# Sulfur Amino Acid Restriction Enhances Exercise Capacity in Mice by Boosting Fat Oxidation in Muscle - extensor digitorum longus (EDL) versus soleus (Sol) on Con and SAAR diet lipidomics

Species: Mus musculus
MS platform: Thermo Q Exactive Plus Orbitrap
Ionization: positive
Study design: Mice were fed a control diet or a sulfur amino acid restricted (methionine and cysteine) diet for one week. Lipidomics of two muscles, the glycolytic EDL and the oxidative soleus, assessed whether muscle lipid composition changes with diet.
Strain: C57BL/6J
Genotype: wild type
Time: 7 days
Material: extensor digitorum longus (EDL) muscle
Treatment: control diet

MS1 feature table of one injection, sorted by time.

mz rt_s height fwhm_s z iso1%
343.055 1054 2.6e5 7 - -
768.515 1054 2.6e5 8 1 63
849.673 1054 2.2e5 31 - -
511.243 1054 1.9e5 6 - -
744.593 1054 1.9e5 7 - -
567.305 1054 1.9e5 6 - -
607.566 1055 1.7e6 10 1 42
732.613 1055 7.4e5 10 1 50
682.430 1055 5.7e5 10 1 28
341.305 1055 4.2e5 13 - -
647.558 1055 3.2e5 11 - -
724.681 1055 2.7e5 10 - -
737.483 1055 2.1e5 7 - -
824.655 1056 1.0e6 11 1 55
648.608 1056 9.4e5 10 1 53
886.726 1056 5.7e5 11 1 51
580.603 1056 5.0e5 20 1 38
563.576 1056 4.6e5 22 1 38
726.660 1056 3.7e5 11 1 46
712.645 1056 2.3e5 11 - -
869.722 1056 2.2e5 13 - -
684.556 1056 1.9e5 13 - -
858.717 1056 1.9e5 18 - -
588.478 1058 1.2e6 17 1 47
271.242 1058 1.0e6 21 - -
909.715 1058 5.9e5 14 1 68
863.753 1058 3.6e5 21 - -
974.838 1058 3.4e5 13 1 81
609.582 1058 2.4e5 10 - -
986.838 1059 9.8e5 15 1 61
791.499 1059 4.5e5 13 1 34
670.556 1059 2.3e5 29 - -
494.529 1059 2.2e5 8 - -
738.661 1061 5.4e5 14 1 48
720.613 1061 4.3e5 11 1 53
952.760 1061 3.0e5 20 1 56
710.630 1061 1.9e5 6 - -
752.676 1062 8.1e5 11 1 48
766.693 1062 4.0e5 10 1 45
838.749 1062 3.7e5 20 1 52
854.746 1062 3.7e5 11 1 56
642.306 1062 2.5e5 221 - -
257.226 1062 1.9e5 14 - -
764.676 1063 7.0e5 14 1 49
652.660 1063 3.9e5 10 1 47
892.760 1063 2.8e5 13 1 59
591.396 1063 2.2e5 7 - -
888.765 1065 8.8e5 18 1 53
958.807 1065 6.9e5 11 1 61
935.731 1065 6.9e5 11 1 63
594.618 1065 4.6e5 24 - -
577.592 1065 4.1e5 25 1 45
884.734 1065 2.8e5 14 1 54
792.605 1065 2.8e5 29 1 76
665.700 1065 2.2e5 36 - -
874.727 1065 2.1e5 8 - -
529.462 1066 9.5e5 10 1 39
826.670 1068 6.7e5 10 1 58
800.654 1068 6.0e5 8 1 49
772.624 1068 4.3e5 8 1 74
749.548 1068 4.2e5 7 - -
664.660 1068 4.1e5 14 - -
838.525 1068 2.2e5 18 - -
863.537 1069 1.6e6 11 1 45
786.414 1069 7.1e5 13 1 35
778.692 1069 5.9e5 11 1 63
844.681 1069 4.9e5 8 1 57
699.594 1069 4.4e5 8 - -
790.691 1069 4.2e5 13 1 51
784.456 1069 4.1e5 11 - -
300.232 1069 3.6e5 15 - -
595.622 1069 2.0e5 24 - -
823.506 1069 2.0e5 6 - -
670.599 1069 1.9e5 8 - -
864.765 1070 6.4e5 22 1 55
572.525 1070 2.2e5 20 - -
806.621 1070 1.9e5 20 1 57
900.741 1072 6.7e5 11 1 65
786.652 1072 5.5e5 8 1 52
699.548 1072 4.6e5 8 1 50
800.668 1072 3.9e5 8 1 40
314.247 1072 3.0e5 15 - -
918.776 1072 2.9e5 15 1 71
828.687 1072 2.1e5 11 - -
819.625 1073 1.6e6 10 1 59
914.781 1073 6.5e5 18 1 63
896.749 1073 5.7e5 10 1 71
842.702 1073 5.7e5 10 1 72
962.838 1073 4.3e5 15 1 63
910.750 1073 2.9e5 13 1 62
369.351 1075 1.9e5 20 - -
602.493 1076 1.5e6 20 1 44
732.617 1076 6.6e5 11 1 44
956.791 1076 3.4e5 25 - -
684.573 1076 2.5e5 14 - -
804.705 1076 2.1e5 11 - -
812.655 1076 1.9e5 15 - -
988.854 1077 6.8e5 15 1 72
696.614 1077 5.0e5 10 1 48
272.245 1077 2.4e5 18 - -
437.471 1077 2.1e5 15 - -
601.481 1077 1.9e5 11 - -
976.854 1077 1.9e5 13 1 75
890.781 1079 7.9e5 24 1 68
798.639 1079 3.8e5 10 1 57
522.561 1079 2.3e5 7 - -
892.905 1079 1.9e5 17 - -
911.731 1080 5.8e5 13 1 55
626.572 1080 5.4e5 11 1 43
860.732 1080 4.2e5 15 1 54
790.837 1080 3.4e5 10 1 53
954.775 1080 3.3e5 36 1 68
962.679 1080 3.1e5 7 1 60
527.482 1082 5.1e5 11 1 35
760.645 1083 8.8e5 13 1 55
937.746 1083 6.1e5 14 1 71
722.629 1083 5.6e5 10 1 50
570.545 1083 3.4e5 8 - -
678.676 1083 2.7e5 10 - -
705.602 1083 2.7e5 7 - -
969.834 1083 2.3e5 13 - -
553.519 1083 2.3e5 7 - -
960.823 1084 6.2e5 13 1 56
583.426 1084 6.1e5 10 1 39
611.597 1084 2.9e5 6 - -
754.692 1084 2.7e5 14 - -
795.474 1084 2.5e5 14 - -
842.665 1086 5.4e5 10 1 52
529.461 1086 2.9e5 8 - -
886.749 1087 7.1e5 20 1 66
916.796 1087 6.9e5 18 1 62
584.561 1087 3.5e5 10 1 45
957.795 1087 2.0e5 20 - -
918.921 1087 1.9e5 68 - -
882.777 1089 6.3e5 11 1 58
866.780 1089 5.9e5 15 1 58
591.607 1089 3.8e5 20 1 41
637.613 1089 3.6e5 11 - -
748.644 1090 2.5e5 17 1 48
819.530 1090 2.5e5 14 - -
959.810 1090 1.9e5 18 - -
654.676 1090 1.8e5 42 - -
920.792 1090 1.8e5 15 - -
912.765 1091 7.1e5 15 1 58
780.707 1091 4.7e5 11 1 45
766.692 1091 3.7e5 18 1 46
888.707 1091 2.7e5 15 1 62
680.691 1091 2.2e5 13 - -
834.600 1093 1.7e6 6 1 57
762.558 1093 1.0e6 10 1 54
909.794 1093 7.3e5 15 1 27
608.634 1093 5.9e5 20 1 36
786.601 1093 5.5e5 8 - -
760.525 1093 4.8e5 11 - -
788.751 1093 4.5e5 87 - -
781.758 1093 3.8e5 217 - -
708.511 1093 3.8e5 10 - -
786.651 1094 1.8e6 8 1 51
800.668 1094 1.1e6 10 1 67
528.477 1094 6.8e5 8 1 29
792.707 1094 6.6e5 14 1 53
646.938 1094 5.8e5 6 - -
522.560 1094 4.4e5 10 - -
756.697 1094 4.2e5 115 - -
893.799 1094 3.4e5 18 - -
283.263 1094 3.0e5 217 - -
816.754 1094 2.6e5 134 - -
679.715 1094 2.3e5 27 - -
598.555 1094 2.2e5 10 - -
584.540 1094 2.0e5 7 - -
288.253 1094 2.0e5 116 - -
681.418 1096 8.7e5 10 1 45
772.636 1096 8.7e5 8 1 51
669.439 1096 7.5e5 8 1 29
647.987 1096 5.8e5 10 1 47
806.723 1096 5.6e5 11 1 54
622.650 1096 4.6e5 22 - -
605.623 1096 4.5e5 21 1 39
511.451 1096 4.0e5 10 - -
465.376 1096 3.8e5 189 - -
556.508 1096 2.8e5 8 - -
764.676 1096 2.7e5 7 1 68
741.598 1096 2.1e5 8 - -
610.554 1096 2.1e5 6 - -
801.763 1096 2.0e5 197 - -
501.408 1096 1.9e5 18 - -
816.662 1096 1.9e5 6 - -
798.765 1096 1.9e5 117 - -
817.723 1096 1.8e5 22 - -
539.482 1097 8.5e5 8 1 40
381.167 1097 3.5e5 123 - -
798.651 1097 2.2e5 7 - -
654.638 1097 2.1e5 18 - -
791.707 1097 2.0e5 41 - -
935.810 1098 7.0e5 18 1 38
862.749 1098 5.7e5 27 1 70
892.796 1098 5.2e5 21 - -
646.930 1098 4.5e5 11 - -
542.493 1098 4.3e5 8 - -
692.728 1098 4.3e5 49 1 62
